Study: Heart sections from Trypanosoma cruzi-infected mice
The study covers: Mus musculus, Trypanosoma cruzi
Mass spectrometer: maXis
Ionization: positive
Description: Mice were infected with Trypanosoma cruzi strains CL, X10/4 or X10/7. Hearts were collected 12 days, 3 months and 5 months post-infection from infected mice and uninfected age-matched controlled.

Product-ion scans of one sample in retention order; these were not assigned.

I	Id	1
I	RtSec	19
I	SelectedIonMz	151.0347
# mz,rel. int.
146.0296,289
136.0988,45
132.1027,215
132.0830,58
130.0161,41
129.0172,50
128.0174,446
126.9940,51
123.0116,289
118.0341,487
114.0894,39
110.0090,187
106.0054,49
105.0030,999
101.0253,71
100.0234,370
88.0776,71
86.9912,455
85.9637,38
85.0132,50
82.0137,207
81.0341,42
$$$$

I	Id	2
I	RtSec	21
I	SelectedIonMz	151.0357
# mz,rel. int.
146.0299,573
137.9949,110
136.0000,143
133.0024,146
132.1008,336
129.0266,153
128.0227,130
126.9936,103
124.0178,173
123.0125,999
118.0335,656
108.0769,110
105.0016,546
103.0228,100
100.9884,120
100.0252,586
99.9743,120
86.9923,719
83.0484,143
82.0090,97
81.0544,140
78.9933,193
$$$$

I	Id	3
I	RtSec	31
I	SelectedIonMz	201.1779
# mz,rel. int.
199.1502,396
196.1335,201
190.9662,156
176.9855,311
172.1440,195
171.1484,396
165.0085,169
162.9288,272
153.9561,201
144.1391,999
125.0016,221
117.9340,285
110.9696,208
107.9488,234
95.0846,227
94.0715,260
90.9472,707
89.9388,221
87.9430,208
85.0642,649
84.0443,182
83.0514,136
$$$$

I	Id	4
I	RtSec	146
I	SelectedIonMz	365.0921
# mz,rel. int.
365.0900,563
363.1802,275
162.0531,943
161.0467,386
157.0405,294
156.0755,697
155.0668,441
154.0589,674
146.0598,763
145.0511,336
144.0793,241
134.0580,344
129.0579,999
123.0791,230
120.0455,491
118.0637,377
117.0565,688
111.0462,255
97.0658,325
93.0337,222
91.0516,588
79.0543,294
$$$$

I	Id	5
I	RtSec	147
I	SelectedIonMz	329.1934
# mz,rel. int.
329.1938,757
197.1269,421
163.1095,382
153.0517,398
149.0950,570
146.1002,390
142.0763,601
139.1089,500
136.0628,601
125.0617,468
124.0431,523
123.1176,570
123.0785,648
121.1006,804
111.0815,539
109.1018,359
105.0441,500
97.0662,406
92.0474,999
84.0800,421
81.0695,445
79.0537,585
$$$$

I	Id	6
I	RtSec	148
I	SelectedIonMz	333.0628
# mz,rel. int.
333.0645,999
331.2072,126
209.1194,58
197.1312,80
184.0762,85
175.0812,61
171.0889,60
163.0744,111
150.0918,61
142.0763,63
141.0083,61
137.0592,78
136.0596,137
135.0786,86
123.1171,85
123.0800,101
121.0893,60
111.0528,69
106.0793,57
95.0474,105
91.0518,100
86.0599,57
$$$$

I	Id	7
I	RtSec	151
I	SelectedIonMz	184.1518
# mz,rel. int.
165.0697,109
157.1037,191
156.1360,999
153.1020,150
149.0809,141
137.0932,236
137.0711,159
129.0535,177
125.0234,127
123.0820,236
116.9709,204
113.0593,86
109.0622,150
105.0609,209
98.9818,182
95.0833,300
91.0537,114
85.0619,55
78.0124,100
77.0371,73
$$$$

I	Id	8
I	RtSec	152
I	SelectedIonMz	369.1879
# mz,rel. int.
367.2051,367
221.1465,299
207.1018,282
183.0593,253
179.1113,501
156.0912,316
153.0927,535
133.0996,295
131.0833,278
125.0580,341
123.0797,999
123.0393,384
121.0987,350
120.0801,240
119.0833,266
111.0422,392
109.0642,514
107.0864,240
105.0713,350
97.0607,291
93.0669,249
79.0536,704
$$$$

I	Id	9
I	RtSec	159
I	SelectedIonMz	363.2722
# mz,rel. int.
251.1444,56
201.0402,43
175.0866,47
173.0296,44
172.0166,105
171.0129,999
156.9941,128
155.0166,380
153.0047,272
139.0265,67
138.9868,68
137.0059,103
134.0631,45
123.0780,97
121.0114,144
107.0837,94
97.0634,44
95.0836,62
91.0529,46
81.0683,150
79.0538,86
75.0248,63
$$$$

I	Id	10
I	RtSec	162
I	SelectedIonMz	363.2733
# mz,rel. int.
363.2685,62
251.1460,49
189.0250,67
173.0051,67
172.0099,67
171.0141,999
157.9990,54
156.9979,156
156.0221,150
155.0178,496
154.0034,49
153.0029,188
139.0206,53
138.9871,51
137.0070,191
123.0804,54
122.9922,51
121.0144,151
109.0632,52
91.0516,68
81.0693,85
79.0537,148
$$$$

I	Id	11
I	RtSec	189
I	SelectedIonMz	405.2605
# mz,rel. int.
405.2618,999
403.2806,145
293.1346,119
289.0978,151
215.1766,129
202.1780,116
189.1637,129
183.1183,116
179.0563,125
168.0020,119
166.0721,161
165.0705,125
155.0787,116
153.9913,132
150.9714,145
147.0621,119
144.0936,122
137.0873,135
119.0912,116
105.0689,161
93.0669,228
91.0543,148
$$$$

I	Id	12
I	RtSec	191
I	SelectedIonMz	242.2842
# mz,rel. int.
242.2856,999
183.1192,96
180.1898,81
159.0767,53
157.1060,67
139.0013,67
117.0690,72
85.0458,72
$$$$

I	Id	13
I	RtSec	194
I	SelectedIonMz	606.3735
# mz,rel. int.
606.3733,54
603.4077,33
185.0763,141
184.0719,999
143.0058,31
124.9993,397
104.1065,48
98.9831,58
86.0949,351
84.0808,42
$$$$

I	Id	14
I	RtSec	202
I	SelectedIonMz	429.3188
# mz,rel. int.
429.3204,999
427.2953,54
333.1989,43
210.1387,40
209.1369,63
181.1008,38
175.1061,39
173.0977,40
161.1265,36
157.1002,55
143.0820,62
130.0734,40
121.0598,38
120.0814,102
105.0696,64
103.9344,49
95.0526,43
94.0723,38
93.0711,61
84.0802,51
83.0835,72
81.0688,58
$$$$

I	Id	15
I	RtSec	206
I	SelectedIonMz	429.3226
# mz,rel. int.
427.3636,589
283.1678,630
239.1383,669
220.1225,409
191.1089,589
177.0915,549
173.0907,480
171.1119,819
169.1008,999
163.1555,449
157.0661,449
156.0767,449
145.0990,549
143.0851,769
131.0842,549
129.0705,579
123.1172,419
121.1005,459
107.0857,409
105.0709,630
93.0746,539
86.0984,429
$$$$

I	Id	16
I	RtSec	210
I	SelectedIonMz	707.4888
# mz,rel. int.
707.4904,977
503.3676,35
341.3105,37
230.9935,34
185.0732,61
184.0723,999
141.0904,34
133.1008,39
124.9997,220
121.1008,35
119.0848,31
117.0699,31
95.0854,37
95.0477,34
86.0956,295
79.0516,64
$$$$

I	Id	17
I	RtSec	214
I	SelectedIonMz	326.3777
# mz,rel. int.
326.3800,999
324.8357,27
311.1466,39
310.3191,19
293.0582,26
261.2618,18
187.2249,32
187.1134,31
186.2237,305
184.1985,31
177.1306,26
173.0201,29
168.0773,35
139.0723,26
128.0081,35
123.0757,13
95.0848,19
95.0109,32
91.0539,65
$$$$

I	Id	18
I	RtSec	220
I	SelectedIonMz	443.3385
# mz,rel. int.
443.3347,999
441.3286,282
275.2029,201
273.2113,184
233.1299,188
200.1173,213
197.1382,188
191.0918,179
186.0982,196
179.1374,239
174.1022,192
173.0982,410
143.0854,457
133.1011,282
127.1120,192
117.0685,290
110.0723,192
107.0832,188
105.0673,337
95.0838,307
93.0672,286
79.0530,230
$$$$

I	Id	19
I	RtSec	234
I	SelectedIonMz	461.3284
# mz,rel. int.
461.3244,115
443.3560,155
401.3473,106
397.3503,78
318.2449,122
317.2507,247
195.1047,87
161.0945,89
146.1027,121
145.0995,180
135.0803,97
130.0733,83
123.1164,97
123.0803,126
121.1023,189
119.0858,173
107.0874,125
105.0674,90
95.0846,999
93.0685,180
91.0517,110
81.0682,181
$$$$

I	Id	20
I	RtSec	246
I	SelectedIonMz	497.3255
# mz,rel. int.
497.3258,999
495.8189,86
495.2917,84
495.2545,84
483.7622,102
477.3813,99
405.3603,71
371.2509,659
283.2692,94
252.9843,78
203.1024,81
193.0838,71
184.0730,335
131.0826,118
127.0785,73
124.9982,201
123.0815,97
98.9851,86
93.0683,92
87.0975,94
86.0932,463
85.0647,92
$$$$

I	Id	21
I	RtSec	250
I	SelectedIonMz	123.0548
# mz,rel. int.
123.0559,999
106.0308,136
103.0531,91
81.0542,54
80.0486,389
78.0354,186
$$$$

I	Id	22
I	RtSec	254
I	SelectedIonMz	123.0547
# mz,rel. int.
123.0562,999
96.0464,115
80.0486,833
$$$$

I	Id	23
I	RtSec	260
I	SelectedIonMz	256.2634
# mz,rel. int.
256.2648,999
228.8874,108
215.1293,135
146.9783,108
144.0553,132
142.0770,101
129.0706,186
127.0708,151
121.0980,128
108.0766,58
97.0884,116
86.0957,108
85.0993,194
84.0812,151
81.0693,128
$$$$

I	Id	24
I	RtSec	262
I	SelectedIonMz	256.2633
# mz,rel. int.
256.2656,999
190.0863,45
177.1661,75
120.0393,87
86.0682,84
84.0799,198
77.0467,70
76.9924,45
$$$$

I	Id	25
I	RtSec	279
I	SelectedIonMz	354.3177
# mz,rel. int.
296.2964,65
149.0663,63
149.0176,69
148.0814,71
139.1471,77
133.0677,69
132.0535,84
124.9954,80
121.0670,59
117.0730,77
107.0743,77
101.1162,61
95.0130,107
85.0456,71
81.0686,92
80.0197,69
79.0194,999
78.0045,65
77.0396,105
77.0033,107
75.0475,77
75.0195,138
$$$$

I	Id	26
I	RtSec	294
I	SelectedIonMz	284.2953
# mz,rel. int.
284.2966,999
266.2888,82
188.1496,132
169.1564,91
133.0999,139
118.9785,79
91.0558,76
84.0805,176
83.0867,236
81.0326,123
$$$$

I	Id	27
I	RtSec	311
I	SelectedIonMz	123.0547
# mz,rel. int.
123.0566,999
80.0492,705
79.0444,91
$$$$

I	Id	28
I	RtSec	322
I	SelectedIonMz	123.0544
# mz,rel. int.
123.0566,822
105.0424,132
96.0429,558
81.0533,48
80.0477,999
$$$$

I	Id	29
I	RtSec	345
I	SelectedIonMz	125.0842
# mz,rel. int.
107.0612,756
84.0534,371
83.0611,999
79.0530,512
$$$$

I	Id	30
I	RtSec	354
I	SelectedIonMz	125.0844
# mz,rel. int.
107.0571,172
97.0715,157
92.9485,133
84.0554,271
84.0406,54
83.0600,999
83.0397,187
81.0542,202
$$$$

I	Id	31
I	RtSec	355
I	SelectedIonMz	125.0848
# mz,rel. int.
125.0830,702
85.0491,336
84.0439,544
83.0598,999
81.0533,534
80.0481,297
$$$$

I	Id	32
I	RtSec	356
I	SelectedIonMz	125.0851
# mz,rel. int.
107.0604,158
97.0760,254
83.0598,999
81.0486,220
$$$$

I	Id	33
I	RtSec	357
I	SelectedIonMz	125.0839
# mz,rel. int.
125.0836,857
123.0671,166
107.0595,220
85.0463,157
84.0453,289
83.0594,999
81.0539,250
$$$$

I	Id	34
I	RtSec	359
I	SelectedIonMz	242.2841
# mz,rel. int.
242.2871,999
224.0945,89
201.1034,137
177.1150,125
160.0929,55
144.0857,77
135.1148,91
129.0474,195
94.0522,96
79.0208,75
77.0051,65
$$$$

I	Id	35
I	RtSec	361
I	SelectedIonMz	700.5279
# mz,rel. int.
700.5335,570
521.3292,217
429.2798,189
364.2527,192
337.2735,721
284.2952,280
280.2690,224
266.2839,441
263.2413,230
184.0730,933
125.0987,259
123.1179,221
121.0988,189
119.0844,362
109.1016,192
103.0764,208
98.9844,277
95.0837,539
93.0692,328
83.0857,321
81.0689,999
79.0529,375
$$$$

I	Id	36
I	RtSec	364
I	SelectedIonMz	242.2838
# mz,rel. int.
242.2855,999
225.1115,94
169.0613,76
163.1009,128
131.0826,97
131.0233,52
130.9947,90
122.0978,125
119.0557,111
113.0161,125
79.0225,108
$$$$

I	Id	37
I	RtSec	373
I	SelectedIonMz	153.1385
# mz,rel. int.
153.1410,999
138.0775,40
125.1054,59
125.0667,75
110.0725,128
100.9531,65
98.0864,77
$$$$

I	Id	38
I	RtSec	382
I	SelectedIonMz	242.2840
# mz,rel. int.
242.2858,999
201.1380,31
201.0761,121
182.0464,110
173.1041,89
160.0694,115
146.0469,58
145.0410,79
144.0544,66
129.0458,150
119.0827,63
115.0076,60
85.1010,102
$$$$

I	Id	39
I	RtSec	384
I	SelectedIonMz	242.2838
# mz,rel. int.
242.2852,999
183.0872,104
174.1044,138
173.1365,124
168.0551,66
145.0429,114
129.0424,100
122.0338,135
115.0151,145
109.0621,111
99.0832,142
85.9313,118
85.0968,90
77.0039,131
$$$$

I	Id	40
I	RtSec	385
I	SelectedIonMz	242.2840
# mz,rel. int.
242.2858,999
224.0916,94
219.0873,111
201.0933,101
186.1230,64
153.1260,101
131.0282,118
129.0469,380
111.0361,101
83.0842,114
$$$$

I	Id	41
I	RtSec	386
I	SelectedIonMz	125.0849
# mz,rel. int.
125.0833,675
107.0603,102
97.0718,94
84.0555,153
83.0598,999
82.9410,87
82.0701,104
80.0484,252
78.0328,71
$$$$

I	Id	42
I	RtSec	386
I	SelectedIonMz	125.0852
# mz,rel. int.
125.0817,999
122.0986,168
108.0831,63
107.0758,108
107.0554,154
102.9448,80
84.0445,87
83.0591,888
81.0476,171
80.0511,140
$$$$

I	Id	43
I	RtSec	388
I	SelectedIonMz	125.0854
# mz,rel. int.
125.0842,857
107.0567,160
101.9522,204
96.0893,131
84.0638,160
84.0474,182
83.0590,999
81.0545,266
80.0457,117
$$$$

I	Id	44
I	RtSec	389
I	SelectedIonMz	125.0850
# mz,rel. int.
125.0835,999
84.0622,229
84.0467,175
83.0586,785
81.0519,122
80.0526,191
$$$$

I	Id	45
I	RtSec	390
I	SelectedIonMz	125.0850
# mz,rel. int.
125.0818,367
108.0492,79
107.0565,198
94.9409,68
85.0401,56
83.0592,999
82.0625,131
81.0522,180
$$$$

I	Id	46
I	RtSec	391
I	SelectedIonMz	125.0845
# mz,rel. int.
125.0826,999
108.0528,228
107.0590,224
97.0759,85
96.0834,146
84.0591,299
84.0429,173
83.0596,612
81.0488,231
$$$$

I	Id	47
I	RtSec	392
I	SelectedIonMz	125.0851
# mz,rel. int.
125.0835,999
108.0609,156
107.0597,70
96.0443,177
84.0578,354
84.0441,493
83.0587,649
80.0488,111
$$$$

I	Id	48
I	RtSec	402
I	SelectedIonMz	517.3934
# mz,rel. int.
517.3912,278
515.3461,130
247.0122,340
233.9919,100
232.9969,231
231.0178,170
229.9949,118
228.9980,403
223.0313,107
217.9970,100
217.0009,240
215.9871,146
214.9881,328
214.0054,205
213.0052,999
210.9914,253
198.9920,314
198.0137,109
197.0095,901
196.9716,111
194.9966,265
180.9822,178
$$$$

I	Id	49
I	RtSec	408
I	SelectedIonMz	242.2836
# mz,rel. int.
242.2857,999
177.0934,105
172.0956,91
148.0819,77
131.0438,56
129.0464,60
115.0048,105
113.0179,56
96.0887,112
81.0664,63
$$$$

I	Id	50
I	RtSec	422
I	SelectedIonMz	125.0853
# mz,rel. int.
125.0843,999
110.0903,145
109.0825,59
107.0593,164
96.0429,76
91.0555,93
84.0820,126
84.0632,176
83.0595,925
82.0516,116
$$$$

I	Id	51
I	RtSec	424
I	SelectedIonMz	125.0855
# mz,rel. int.
125.0880,999
108.0660,146
107.0577,89
85.0495,121
84.0534,377
83.0591,320
$$$$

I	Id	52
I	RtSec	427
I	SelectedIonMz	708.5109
# mz,rel. int.
708.5134,131
664.4563,127
663.4550,308
609.3969,35
608.3948,183
607.3920,470
553.3345,37
552.3329,158
551.3293,490
497.2743,39
496.2684,256
495.2666,999
440.2070,204
439.2024,728
384.1441,157
383.1400,562
328.0798,119
327.0768,576
307.1089,78
251.0457,190
147.1160,119
91.0532,43
$$$$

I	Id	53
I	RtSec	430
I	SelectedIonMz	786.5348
# mz,rel. int.
663.4525,39
607.3920,64
551.3258,46
496.2622,30
495.2664,113
439.2017,84
383.1402,68
327.0776,64
251.0475,43
184.0736,140
125.0819,206
124.0861,999
123.0915,98
123.0549,60
$$$$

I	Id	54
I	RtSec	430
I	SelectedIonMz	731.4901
# mz,rel. int.
731.4944,194
688.4384,341
687.4534,999
686.4326,762
685.4165,169
607.3903,223
551.3304,277
495.2680,528
439.2056,251
383.1388,201
372.2354,140
327.0729,144
251.0522,280
185.0754,162
184.0723,719
164.0776,140
125.0019,223
111.0787,144
109.8669,180
91.0550,144
87.0430,187
86.0980,295
$$$$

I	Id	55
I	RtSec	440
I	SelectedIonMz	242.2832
# mz,rel. int.
242.2857,999
224.1304,60
214.1659,87
202.0576,90
181.1014,41
157.1116,78
147.0253,96
131.0224,156
129.0421,69
123.0787,76
$$$$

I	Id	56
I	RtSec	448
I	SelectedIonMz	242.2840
# mz,rel. int.
242.2859,999
203.1348,71
195.0863,73
184.2053,73
183.1534,87
183.0870,71
137.0974,78
133.0775,82
131.0692,60
131.0433,93
131.0204,65
129.0554,209
129.0331,91
123.1151,91
116.9930,73
86.1028,87
77.0401,100
$$$$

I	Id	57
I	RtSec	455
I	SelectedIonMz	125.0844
# mz,rel. int.
125.0816,999
113.0468,83
109.0639,74
107.0619,318
98.0715,76
96.0618,90
84.0541,164
83.0599,974
82.0597,58
82.0319,124
80.0355,67
78.0320,69
$$$$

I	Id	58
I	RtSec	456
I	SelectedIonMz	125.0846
# mz,rel. int.
125.0836,346
108.0761,87
107.0592,227
105.0458,66
84.0577,177
83.0590,999
$$$$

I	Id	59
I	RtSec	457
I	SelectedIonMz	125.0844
# mz,rel. int.
125.0844,597
123.0520,77
110.0847,61
108.0595,102
108.0467,96
107.0593,196
96.0528,59
85.0580,73
84.0554,84
83.0590,999
80.0437,80
$$$$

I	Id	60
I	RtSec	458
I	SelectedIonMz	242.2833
# mz,rel. int.
200.2259,341
184.1108,455
146.0878,607
131.0267,531
126.0933,443
116.0437,367
110.0597,354
95.0846,582
86.1027,190
85.1018,379
81.0721,999
$$$$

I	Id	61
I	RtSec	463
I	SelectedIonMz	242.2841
# mz,rel. int.
242.2868,999
223.1605,43
221.1482,64
200.1140,47
187.1475,66
134.0767,83
133.0234,120
129.0481,49
114.0186,62
$$$$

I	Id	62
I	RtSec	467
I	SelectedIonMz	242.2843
# mz,rel. int.
242.2875,999
215.1046,114
186.1262,111
167.9783,59
155.0324,91
145.1011,121
131.0747,78
131.0428,118
131.0234,98
129.0453,196
127.0320,108
113.0150,193
111.0321,98
96.0871,78
79.0519,166
$$$$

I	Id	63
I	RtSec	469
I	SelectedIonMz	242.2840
# mz,rel. int.
242.2860,999
207.0826,119
145.0426,207
143.0761,61
129.0500,189
121.0744,113
113.0133,125
105.0015,70
85.1016,64
$$$$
